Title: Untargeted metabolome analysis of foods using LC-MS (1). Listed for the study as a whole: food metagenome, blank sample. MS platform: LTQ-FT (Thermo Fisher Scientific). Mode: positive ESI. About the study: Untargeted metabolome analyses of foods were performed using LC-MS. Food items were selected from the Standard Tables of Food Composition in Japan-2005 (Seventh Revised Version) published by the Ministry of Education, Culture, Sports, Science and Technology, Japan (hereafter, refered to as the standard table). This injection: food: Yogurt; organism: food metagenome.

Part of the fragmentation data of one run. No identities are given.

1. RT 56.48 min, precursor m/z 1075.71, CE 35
897.449; 999 | 1044.005; 842 | 1057.589; 684 | 1038.976; 400 |
999.363; 249 | 1001.230; 154

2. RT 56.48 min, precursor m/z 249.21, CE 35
172.902; 999 | 231.142; 126 | 116.931; 63 | 175.020; 62 |
189.148; 38 | 100.988; 35 | 203.106; 31 | 193.148; 29 |
191.132; 26 | 134.971; 21

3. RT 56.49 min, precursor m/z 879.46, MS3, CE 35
652.328; 999 | 762.745; 326 | 861.425; 212 | 624.200; 158 |
617.420; 146 | 834.314; 140 | 315.344; 123 | 466.379; 115 |
542.417; 105 | 414.152; 98 | 862.325; 85 | 285.492; 77 |
309.809; 68 | 796.621; 65 | 780.353; 55 | 637.414; 54 |
514.299; 52 | 627.450; 45

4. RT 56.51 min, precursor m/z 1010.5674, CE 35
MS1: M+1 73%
938.035; 999 | 993.003; 746 | 879.185; 407 | 880.658; 304 |
862.010; 125

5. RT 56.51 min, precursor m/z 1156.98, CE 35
1081.782; 999 | 891.235; 325 | 1078.333; 209 | 1037.696; 182 |
898.641; 172 | 540.500; 161 | 734.061; 119 | 742.510; 86 |
714.257; 81 | 1139.754; 47

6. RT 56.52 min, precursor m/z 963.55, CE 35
933.978; 999 | 900.200; 582 | 919.120; 508 | 862.665; 289 |
926.735; 145 | 934.832; 134 | 829.711; 131 | 881.493; 125 |
900.811; 122 | 764.431; 108 | 919.987; 103 | 649.479; 101 |
737.119; 100 | 457.949; 96 | 708.455; 92 | 824.711; 91 |
905.692; 87 | 778.138; 79

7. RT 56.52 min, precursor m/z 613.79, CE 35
573.945; 999 | 479.577; 507 | 605.539; 457 | 410.327; 358 |
502.343; 331 | 433.159; 324 | 221.074; 274 | 533.257; 204 |
398.156; 201 | 475.088; 199 | 567.351; 162 | 342.304; 155 |
341.257; 150 | 271.199; 132 | 551.018; 130 | 522.653; 130 |
366.917; 120 | 499.347; 116

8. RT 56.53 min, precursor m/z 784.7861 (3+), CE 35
1983.309; 999 | 1992.068; 953 | 1975.125; 570 | 1994.312; 502 |
1997.466; 289 | 1988.402; 159 | 1991.259; 129 | 1999.441; 100 |
1937.456; 74 | 1976.925; 72 | 1950.731; 63 | 1914.818; 56 |
1884.546; 50 | 707.639; 50 | 1816.164; 45 | 1970.368; 44 |
1995.799; 39 | 1826.567; 38

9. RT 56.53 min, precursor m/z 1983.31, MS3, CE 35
1979.164; 999 | 1857.178; 518 | 1862.099; 515 | 1968.568; 380 |
1961.519; 372 | 1967.726; 269 | 1852.706; 204 | 1947.666; 187 |
1974.767; 187 | 1959.821; 151 | 1949.025; 151 | 1865.442; 117 |
1929.974; 93 | 1950.818; 93 | 1953.230; 91 | 1973.757; 71 |
1976.439; 69 | 1979.851; 59

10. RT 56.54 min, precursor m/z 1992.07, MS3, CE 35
1916.362; 999 | 1973.897; 149 | 1956.682; 91 | 1914.008; 63 |
1937.277; 56 | 1940.942; 42 | 1925.561; 42 | 1954.553; 36 |
1873.888; 35 | 1988.755; 32 | 1972.596; 29 | 1906.016; 28 |
1930.450; 27 | 1951.220; 26 | 1971.853; 24 | 1970.155; 22 |
1984.696; 22 | 1976.971; 21

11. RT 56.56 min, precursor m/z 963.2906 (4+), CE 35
1996.037; 999 | 1870.349; 313 | 1929.689; 262 | 1957.000; 221 |
1953.211; 173 | 1977.176; 145 | 1983.371; 130 | 1957.814; 117 |
934.093; 115 | 1137.352; 99 | 1923.786; 97 | 1975.403; 95 |
1207.360; 92 | 1960.263; 74 | 1982.656; 71 | 1882.976; 70 |
1923.112; 44 | 1036.831; 43

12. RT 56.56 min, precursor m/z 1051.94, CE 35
1021.490; 999 | 1034.409; 696 | 1035.148; 398 | 787.780; 381 |
385.399; 332 | 609.384; 305 | 709.422; 210 | 877.888; 140

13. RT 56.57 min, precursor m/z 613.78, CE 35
595.213; 999 | 590.480; 549 | 481.246; 435 | 595.956; 434 |
530.440; 384 | 404.862; 309 | 513.171; 246 | 499.360; 213 |
599.848; 210 | 577.929; 205 | 216.242; 173 | 277.141; 165 |
278.865; 148 | 579.123; 146 | 559.970; 143 | 413.106; 139 |
497.916; 129 | 323.049; 125

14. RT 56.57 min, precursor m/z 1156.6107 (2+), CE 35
1874.926; 999 | 1945.868; 447 | 1956.601; 440 | 1978.959; 324 |
1954.252; 288 | 1933.480; 260 | 1969.549; 225 | 1201.335; 221 |
1919.509; 203 | 1282.408; 186 | 1977.288; 175 | 1986.612; 161 |
1909.689; 149 | 1975.648; 144 | 1039.384; 141 | 1989.576; 127 |
1915.791; 126 | 1993.605; 126

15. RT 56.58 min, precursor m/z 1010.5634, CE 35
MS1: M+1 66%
937.829; 999 | 595.205; 487 | 995.110; 122

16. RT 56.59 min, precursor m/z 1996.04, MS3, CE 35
1923.396; 999 | 1925.384; 657 | 1966.110; 470 | 1982.937; 417 |
1983.619; 403 | 1961.183; 338 | 1947.222; 333 | 1977.711; 290 |
1990.923; 220 | 1962.814; 196 | 1939.615; 166 | 1950.352; 148 |
1989.865; 115 | 1954.330; 97 | 1933.564; 93 | 1838.398; 85 |
1986.955; 83 | 1988.221; 80

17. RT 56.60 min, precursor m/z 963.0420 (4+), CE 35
1932.263; 999 | 1885.731; 831 | 1207.353; 719 | 1954.106; 658 |
934.010; 576 | 1937.402; 554 | 1137.284; 445 | 1994.934; 400 |
1970.258; 298 | 1980.333; 294 | 1992.467; 282 | 919.549; 277 |
1959.607; 247 | 1037.113; 212 | 862.536; 186 | 1036.274; 181 |
1978.357; 177 | 1900.661; 150

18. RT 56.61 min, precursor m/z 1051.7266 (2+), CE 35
1996.183; 999 | 1993.573; 698 | 1966.708; 196 | 1861.991; 160 |
1955.381; 89 | 1984.403; 68 | 1965.582; 65 | 1989.081; 60 |
1081.367; 58 | 1958.912; 58 | 1970.121; 52 | 1848.687; 50 |
1973.682; 49 | 1985.268; 47 | 1838.172; 47 | 1983.698; 47 |
1953.777; 39 | 1982.717; 37

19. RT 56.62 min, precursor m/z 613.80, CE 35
443.362; 999 | 543.428; 992 | 571.933; 875 | 324.314; 862 |
564.389; 821 | 422.354; 781 | 596.787; 763 | 595.140; 713 |
555.108; 629 | 512.879; 597 | 420.065; 572 | 532.921; 550 |
407.146; 404 | 569.620; 384 | 517.457; 322 | 596.047; 317 |
523.560; 308 | 550.116; 307

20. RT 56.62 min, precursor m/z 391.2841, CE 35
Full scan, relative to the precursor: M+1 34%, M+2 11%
149.037; 999 | 280.074; 766 | 374.338; 517 | 261.120; 483 |
279.151; 463 | 343.203; 265 | 357.030; 259 | 167.080; 230 |
375.219; 212 | 167.890; 211 | 261.804; 209 | 366.996; 147 |
350.960; 143 | 228.821; 142 | 233.045; 140 | 363.432; 128 |
169.212; 122 | 329.280; 117

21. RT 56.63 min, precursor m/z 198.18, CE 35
82.963; 999 | 96.992; 719 | 127.969; 677 | 94.994; 650 |
107.010; 565 | 121.114; 519 | 180.114; 420 | 100.017; 379 |
156.150; 379 | 113.996; 352 | 92.932; 325 | 124.959; 294 |
78.906; 286 | 176.972; 267 | 80.988; 251 | 138.138; 230 |
157.073; 223 | 108.950; 220

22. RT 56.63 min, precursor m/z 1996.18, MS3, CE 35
1992.166; 999 | 1976.804; 779 | 1868.651; 270 | 1966.326; 127 |
1978.355; 95 | 1980.994; 87 | 1950.208; 86 | 1929.889; 71 |
1935.501; 69 | 1967.060; 68 | 1676.124; 49 | 1963.326; 48 |
1973.036; 41 | 1982.263; 28 | 1916.779; 25 | 1964.803; 24

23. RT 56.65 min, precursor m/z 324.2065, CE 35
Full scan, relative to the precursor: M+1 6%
268.168; 999

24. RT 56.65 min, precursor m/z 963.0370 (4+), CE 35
1137.397; 999 | 934.003; 914 | 1940.249; 725 | 1897.717; 689 |
1207.192; 564 | 1207.798; 555 | 1036.961; 498 | 1995.919; 432 |
919.430; 426 | 1981.330; 414 | 1975.997; 383 | 1960.382; 354 |
1982.591; 241 | 1993.312; 224 | 1963.541; 200 | 1151.934; 178 |
1855.565; 167 | 1966.628; 165

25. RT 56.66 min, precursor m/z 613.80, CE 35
577.579; 999 | 595.308; 988 | 596.487; 753 | 540.923; 723 |
555.347; 713 | 315.042; 617 | 215.944; 471 | 317.020; 388 |
585.508; 359 | 258.991; 293 | 488.483; 234 | 433.468; 179 |
354.363; 166 | 498.522; 118 | 602.094; 94

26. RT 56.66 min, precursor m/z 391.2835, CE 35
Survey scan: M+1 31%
148.896; 999 | 374.282; 829 | 166.903; 691 | 280.057; 632 |
261.107; 617 | 149.966; 461 | 383.079; 292 | 289.217; 264 |
167.903; 259 | 311.206; 210 | 221.085; 206 | 343.033; 182 |
375.253; 179 | 371.690; 160 | 194.908; 156 | 357.225; 117 |
356.435; 100 | 279.029; 89

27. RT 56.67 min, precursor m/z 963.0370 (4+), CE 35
1994.819; 999 | 1978.420; 959 | 1999.826; 713 | 1137.197; 616 |
1971.508; 446 | 995.449; 391 | 933.780; 372 | 1993.659; 313 |
1207.378; 261 | 1908.089; 227 | 1929.318; 219 | 1037.488; 218 |
898.820; 213 | 1039.645; 212 | 856.820; 204 | 1963.819; 193 |
984.963; 190 | 1975.198; 175

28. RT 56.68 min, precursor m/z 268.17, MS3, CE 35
212.059; 999 | 252.189; 37

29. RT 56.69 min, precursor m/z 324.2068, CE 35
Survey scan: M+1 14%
268.216; 999 | 212.128; 23

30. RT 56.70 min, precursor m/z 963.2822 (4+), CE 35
1909.019; 999 | 1971.391; 776 | 1932.513; 744 | 1986.822; 710 |
1994.801; 707 | 1976.012; 479 | 1978.914; 443 | 1207.036; 409 |
1973.395; 380 | 1975.090; 375 | 919.345; 372 | 1963.845; 355 |
1987.943; 280 | 900.026; 275 | 1997.126; 204 | 1900.080; 183 |
1982.936; 178 | 1869.336; 165

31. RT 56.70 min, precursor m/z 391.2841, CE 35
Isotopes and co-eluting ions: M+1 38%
279.279; 999 | 280.058; 929 | 148.995; 872 | 261.098; 797 |
357.270; 457 | 374.185; 433 | 378.161; 410 | 150.042; 374 |
196.943; 235 | 383.385; 235 | 318.317; 201 | 375.200; 194 |
266.990; 192 | 140.991; 180 | 229.168; 170 | 277.184; 150 |
293.278; 132 | 217.038; 130

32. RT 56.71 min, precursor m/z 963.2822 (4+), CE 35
1207.373; 999 | 934.057; 993 | 1137.239; 640 | 919.318; 490 |
1989.464; 343 | 1976.082; 319 | 1994.314; 284 | 1137.929; 266 |
1969.356; 265 | 900.759; 251 | 1997.961; 249 | 1349.948; 193 |
1037.236; 175 | 1379.233; 173 | 1031.241; 155 | 1208.102; 154 |
1036.550; 140 | 1195.268; 135

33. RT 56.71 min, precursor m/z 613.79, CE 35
493.247; 999 | 557.801; 956 | 577.658; 675 | 377.966; 619 |
604.959; 618 | 411.322; 609 | 543.175; 607 | 367.260; 580 |
264.972; 541 | 567.604; 512 | 466.996; 441 | 568.837; 410 |
298.796; 364 | 564.207; 360 | 596.110; 351 | 480.904; 329 |
377.352; 300 | 439.188; 285

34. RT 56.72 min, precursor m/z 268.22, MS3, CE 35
212.126; 999 | 252.158; 51

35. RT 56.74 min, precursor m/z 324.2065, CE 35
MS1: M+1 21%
268.164; 999 | 212.029; 25

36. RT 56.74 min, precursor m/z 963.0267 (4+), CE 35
1885.170; 999 | 1938.464; 851 | 1980.004; 661 | 1207.174; 577 |
934.097; 554 | 1918.783; 489 | 1137.277; 413 | 900.149; 330 |
1987.852; 326 | 1987.165; 250 | 1037.104; 246 | 1195.587; 212 |
919.532; 206 | 1207.779; 170 | 1094.733; 161 | 1966.897; 150 |
863.217; 138 | 1962.605; 132

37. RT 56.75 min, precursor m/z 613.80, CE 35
551.317; 999 | 567.699; 991 | 457.333; 589 | 558.997; 451 |
595.321; 366 | 562.559; 293 | 273.154; 251 | 604.163; 250 |
303.201; 220 | 304.989; 158 | 218.812; 141 | 568.740; 137 |
502.187; 116 | 473.159; 108 | 367.273; 91 | 507.561; 90 |
555.178; 74 | 525.414; 66

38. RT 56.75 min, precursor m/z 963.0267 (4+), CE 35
1974.656; 999 | 1980.040; 668 | 1909.741; 590 | 1977.354; 549 |
1207.394; 447 | 1997.550; 368 | 1957.122; 177 | 1137.272; 173 |
1988.107; 171 | 934.172; 157 | 1897.437; 122 | 919.283; 120 |
1994.536; 117 | 1970.815; 115 | 1975.585; 104 | 1967.454; 96 |
905.805; 95 | 900.136; 80

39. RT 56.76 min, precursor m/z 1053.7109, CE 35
1004.446; 999 | 681.550; 726 | 896.154; 724 | 736.325; 658 |
491.289; 615 | 1035.556; 502 | 425.239; 483 | 938.686; 355 |
571.595; 293 | 807.132; 201 | 948.765; 153 | 572.471; 108 |
496.345; 98 | 778.218; 98

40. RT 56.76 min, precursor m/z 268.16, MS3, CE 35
212.123; 999 | 252.150; 43

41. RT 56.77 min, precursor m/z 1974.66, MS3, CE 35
1963.405; 999 | 1915.415; 371 | 1971.401; 274 | 1887.716; 194 |
1952.362; 180 | 1934.911; 96 | 1897.533; 96 | 1922.349; 92 |
1967.556; 75 | 1941.555; 64 | 1927.678; 64 | 1968.656; 61 |
1965.854; 47 | 1960.468; 42 | 1847.776; 41 | 1917.968; 35 |
1961.558; 28 | 1902.877; 28

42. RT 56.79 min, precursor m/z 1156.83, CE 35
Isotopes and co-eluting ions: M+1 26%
1112.381; 999 | 1119.924; 633 | 990.260; 264 | 1033.913; 204 |
1034.766; 198 | 1096.019; 171 | 989.165; 130 | 991.188; 96 |
908.608; 74 | 1094.870; 73 | 1138.691; 39 | 457.959; 33

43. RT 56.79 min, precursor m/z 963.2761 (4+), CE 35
1980.359; 999 | 1958.900; 984 | 1207.589; 926 | 1988.782; 874 |
1944.626; 801 | 1941.894; 603 | 1945.832; 508 | 933.905; 489 |
1989.865; 471 | 1036.979; 459 | 1975.311; 407 | 1990.707; 370 |
1995.174; 370 | 797.277; 350 | 1965.297; 340 | 1137.187; 328 |
1987.249; 262 | 1925.027; 261

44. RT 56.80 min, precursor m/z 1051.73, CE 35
938.145; 999 | 840.699; 482 | 1033.195; 300 | 943.303; 275 |
924.858; 237 | 326.233; 232 | 971.677; 210 | 447.402; 167 |
1005.379; 140

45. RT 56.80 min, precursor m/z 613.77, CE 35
595.187; 999 | 433.302; 719 | 570.776; 612 | 516.358; 485 |
596.290; 423 | 577.714; 398 | 508.762; 375 | 569.078; 288 |
392.719; 250 | 552.700; 249 | 364.309; 239 | 411.194; 231 |
495.461; 229 | 515.321; 204 | 209.191; 197 | 535.204; 182 |
567.058; 73 | 381.251; 59

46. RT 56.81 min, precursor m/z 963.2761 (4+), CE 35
1982.572; 999 | 1207.444; 619 | 1944.766; 571 | 934.029; 505 |
1137.564; 473 | 919.368; 303 | 900.170; 226 | 1036.910; 173 |
905.534; 173 | 1010.111; 128 | 900.955; 123 | 1403.458; 122 |
1378.832; 119 | 1151.576; 115 | 1981.204; 110 | 898.668; 109 |
1980.498; 108 | 1999.263; 106

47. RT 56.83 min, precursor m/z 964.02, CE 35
934.422; 999 | 906.078; 445 | 797.596; 274 | 900.442; 250 |
657.375; 223 | 712.048; 137 | 920.160; 105 | 922.554; 98 |
895.141; 95 | 799.945; 86 | 732.274; 75 | 910.406; 63 |
913.924; 62 | 376.931; 55 | 625.459; 55 | 744.590; 54 |
942.191; 52 | 633.250; 50

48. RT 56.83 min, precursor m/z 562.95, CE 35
544.869; 999 | 554.372; 496 | 543.905; 328 | 464.159; 285 |
542.282; 237 | 509.444; 227 | 447.375; 207 | 527.240; 189 |
476.019; 183 | 327.311; 169 | 377.142; 159 | 448.772; 158 |
533.778; 120 | 490.727; 115

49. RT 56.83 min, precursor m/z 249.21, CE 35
172.984; 999 | 114.842; 196 | 231.084; 147 | 100.977; 61 |
175.134; 47 | 203.181; 39 | 201.991; 24

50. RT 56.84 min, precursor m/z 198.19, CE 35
180.032; 999 | 82.948; 963 | 121.035; 752 | 107.033; 680 |
93.005; 556 | 110.930; 511 | 114.063; 501 | 128.094; 479 |
100.021; 431 | 125.043; 413 | 170.065; 351 | 156.191; 335 |
80.901; 332 | 139.022; 274 | 135.069; 266 | 163.132; 259 |
181.025; 194 | 84.919; 194

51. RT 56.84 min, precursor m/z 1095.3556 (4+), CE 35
1986.312; 999 | 1996.085; 959 | 1947.550; 609 | 1944.760; 564 |
1991.295; 508 | 1979.230; 461 | 1998.878; 460 | 927.851; 332 |
1213.153; 310 | 1920.089; 304 | 1078.278; 286 | 1888.834; 279 |
1906.136; 272 | 1998.083; 246 | 1922.656; 218 | 1893.621; 147 |
1148.822; 140 | 1916.179; 139

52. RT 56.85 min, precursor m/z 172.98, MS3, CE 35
116.914; 999 | 114.917; 350 | 58.935; 280 | 85.763; 241

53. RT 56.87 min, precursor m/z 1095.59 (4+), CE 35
1968.417; 999 | 1993.219; 631 | 1959.290; 105 | 1977.658; 62 |
1994.984; 59 | 1972.066; 58 | 1957.323; 53 | 1897.192; 53 |
1999.596; 51 | 1931.801; 46 | 1969.446; 46 | 1808.789; 45 |
1930.276; 44 | 1982.957; 42 | 1953.823; 37 | 986.399; 35 |
1991.296; 34 | 1990.342; 33

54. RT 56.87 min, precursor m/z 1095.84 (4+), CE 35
1985.585; 999 | 1941.608; 736 | 1987.286; 502 | 1935.965; 492 |
1956.753; 385 | 1977.202; 241 | 1987.991; 224 | 1991.905; 165 |
1998.268; 154 | 1993.076; 154 | 1978.162; 132 | 1944.793; 123 |
1995.339; 92 | 1979.645; 71 | 1840.777; 55 | 1990.695; 52 |
1895.255; 46 | 1723.868; 42

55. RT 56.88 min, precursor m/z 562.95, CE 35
545.269; 999 | 390.126; 956 | 519.715; 680 | 533.754; 556 |
487.090; 450 | 543.451; 448 | 241.123; 413 | 544.390; 396 |
277.291; 346 | 503.049; 310 | 527.636; 258 | 497.306; 228 |
441.513; 213 | 361.335; 190 | 511.123; 184 | 227.119; 161 |
456.737; 160 | 221.978; 150

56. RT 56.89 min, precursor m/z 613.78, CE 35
577.181; 999 | 605.213; 716 | 596.386; 713 | 569.921; 660 |
507.698; 612 | 595.605; 417 | 506.152; 346 | 397.132; 337 |
338.934; 309 | 529.249; 249 | 455.396; 184 | 271.894; 160 |
598.503; 136 | 565.175; 115 | 430.706; 115 | 537.051; 115 |
271.280; 104 | 533.622; 83

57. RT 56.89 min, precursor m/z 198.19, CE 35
96.982; 999 | 121.032; 739 | 82.908; 676 | 107.035; 451 |
111.081; 418 | 180.052; 412 | 68.886; 323 | 94.970; 301 |
80.941; 300 | 113.886; 300 | 92.994; 289 | 99.967; 231 |
124.976; 218 | 124.078; 212 | 156.101; 182 | 72.018; 158 |
109.030; 154 | 135.107; 152

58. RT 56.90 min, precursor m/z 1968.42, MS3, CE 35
1951.204; 999 | 1852.602; 628 | 1860.116; 625 | 1937.357; 339 |
1955.877; 325 | 1914.511; 229 | 1953.438; 196 | 1954.955; 195 |
1965.098; 188 | 1941.941; 178 | 1942.738; 169 | 1912.066; 161 |
1935.925; 152 | 1926.846; 123 | 1909.741; 118 | 1489.034; 81 |
1863.243; 75 | 1931.720; 65

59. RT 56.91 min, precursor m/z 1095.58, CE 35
995.794; 999 | 1074.813; 793 | 842.768; 732 | 575.785; 334 |
738.924; 86

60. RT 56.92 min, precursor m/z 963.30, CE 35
901.226; 999 | 447.492; 763 | 899.846; 682 | 900.586; 539 |
764.930; 534 | 797.157; 413 | 627.254; 389 | 742.670; 389 |
662.592; 374 | 838.822; 343 | 724.681; 245 | 907.522; 224 |
548.050; 222 | 921.796; 222 | 898.684; 205 | 558.242; 176 |
940.312; 163 | 877.994; 139

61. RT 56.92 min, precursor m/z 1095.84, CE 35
1009.835; 999 | 336.122; 693 | 904.042; 649 | 796.154; 570 |
1026.689; 481 | 755.501; 456 | 996.821; 433 | 1004.869; 195 |
716.532; 194

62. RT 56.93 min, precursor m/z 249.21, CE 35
172.952; 999 | 231.019; 446 | 114.904; 440 | 217.273; 75 |
135.076; 35 | 203.064; 34 | 231.858; 28 | 174.861; 25

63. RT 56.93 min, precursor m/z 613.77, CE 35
595.271; 999 | 331.156; 864 | 541.116; 783 | 490.394; 772 |
438.461; 580 | 596.947; 519 | 469.090; 371 | 576.988; 331 |
566.891; 312 | 578.466; 248 | 595.959; 243 | 570.252; 236 |
593.861; 215 | 448.462; 214 | 591.906; 200 | 485.432; 186 |
510.955; 172 | 525.879; 171

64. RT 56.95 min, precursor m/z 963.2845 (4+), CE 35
1993.818; 999 | 1990.010; 383 | 934.072; 210 | 1998.771; 205 |
1207.503; 192 | 1925.716; 128 | 1960.703; 114 | 1137.388; 93 |
1972.876; 90 | 984.758; 81 | 1895.702; 81 | 1036.730; 75 |
1983.581; 65 | 1825.010; 61 | 941.711; 53 | 1976.321; 51 |
1979.701; 50 | 1931.518; 47

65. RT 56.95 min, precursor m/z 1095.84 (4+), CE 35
1921.349; 999 | 1966.853; 806 | 1950.754; 625 | 1993.121; 569 |
1999.489; 438 | 1972.117; 390 | 1917.276; 298 | 1961.798; 289 |
1991.406; 237 | 1965.680; 182 | 1911.424; 164 | 1988.375; 143 |
1959.330; 113 | 1992.474; 92 | 1977.361; 76 | 1984.450; 66 |
1998.646; 66 | 1472.535; 59

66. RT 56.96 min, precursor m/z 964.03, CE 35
934.310; 999 | 919.586; 502 | 900.344; 282 | 926.014; 189 |
797.511; 186 | 906.081; 146 | 910.088; 125 | 900.999; 119 |
868.321; 109 | 939.297; 99 | 864.644; 96 | 935.280; 91 |
886.548; 68 | 853.599; 57 | 881.568; 55 | 867.402; 54 |
785.384; 50 | 672.403; 50

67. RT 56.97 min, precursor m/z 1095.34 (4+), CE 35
1976.469; 999 | 1909.828; 927 | 1977.284; 384 | 1947.133; 264 |
1971.904; 230 | 1962.951; 218 | 1965.738; 185 | 1997.108; 171 |
1938.717; 163 | 1899.565; 139 | 1998.245; 105 | 1942.851; 103 |
1912.267; 86 | 1864.185; 86 | 1979.612; 85 | 1974.516; 80 |
1999.695; 78 | 1156.326; 69

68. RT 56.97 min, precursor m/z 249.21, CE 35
172.966; 999 | 114.903; 257 | 231.112; 208 | 174.861; 104 |
190.942; 76 | 100.917; 40 | 189.188; 32 | 193.191; 29

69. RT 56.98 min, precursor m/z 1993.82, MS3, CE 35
1975.568; 999 | 1940.638; 279 | 1968.762; 182 | 1990.629; 154 |
1984.386; 123 | 1898.079; 108 | 1963.313; 92 | 1892.612; 86 |
1924.615; 73 | 1976.476; 60 | 1959.900; 56 | 1917.916; 54 |
1932.022; 54 | 1860.655; 51 | 1977.547; 49 | 1951.615; 47 |
1972.931; 39 | 1933.579; 38

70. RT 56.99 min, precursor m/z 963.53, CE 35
933.963; 999 | 919.574; 953 | 900.278; 374 | 910.281; 287 |
824.819; 239 | 633.040; 195 | 877.433; 186 | 862.529; 181 |
833.333; 160 | 929.727; 160 | 517.814; 123 | 875.000; 120 |
913.335; 115 | 865.990; 111 | 864.370; 90 | 501.196; 84 |
853.486; 81 | 490.309; 74

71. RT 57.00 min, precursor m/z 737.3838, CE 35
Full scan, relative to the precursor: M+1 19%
556.230; 999 | 443.187; 88 | 693.601; 55 | 719.376; 47 |
696.380; 37 | 651.214; 29 | 408.378; 27 | 538.124; 27

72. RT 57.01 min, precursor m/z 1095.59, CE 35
977.866; 999 | 996.768; 465 | 1077.847; 228 | 949.723; 205 |
1032.951; 157 | 978.693; 104 | 848.583; 76

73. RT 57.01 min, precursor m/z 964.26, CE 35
934.294; 999 | 901.752; 272 | 900.735; 264 | 920.189; 230 |
919.141; 208 | 829.814; 176 | 945.398; 165 | 935.220; 152 |
742.581; 152 | 725.906; 138 | 899.589; 137 | 898.660; 116 |
813.768; 79 | 946.463; 77 | 863.309; 72 | 834.681; 67 |
512.791; 66 | 744.375; 66

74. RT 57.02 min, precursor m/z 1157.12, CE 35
1094.179; 999 | 1121.489; 662 | 918.638; 530 | 1086.018; 488 |
722.183; 194 | 972.307; 137 | 798.296; 115 | 730.990; 103 |
928.097; 74 | 1134.842; 65 | 1089.521; 60 | 1108.519; 44 |
1142.734; 42 | 899.427; 30 | 1140.926; 25 | 545.123; 25
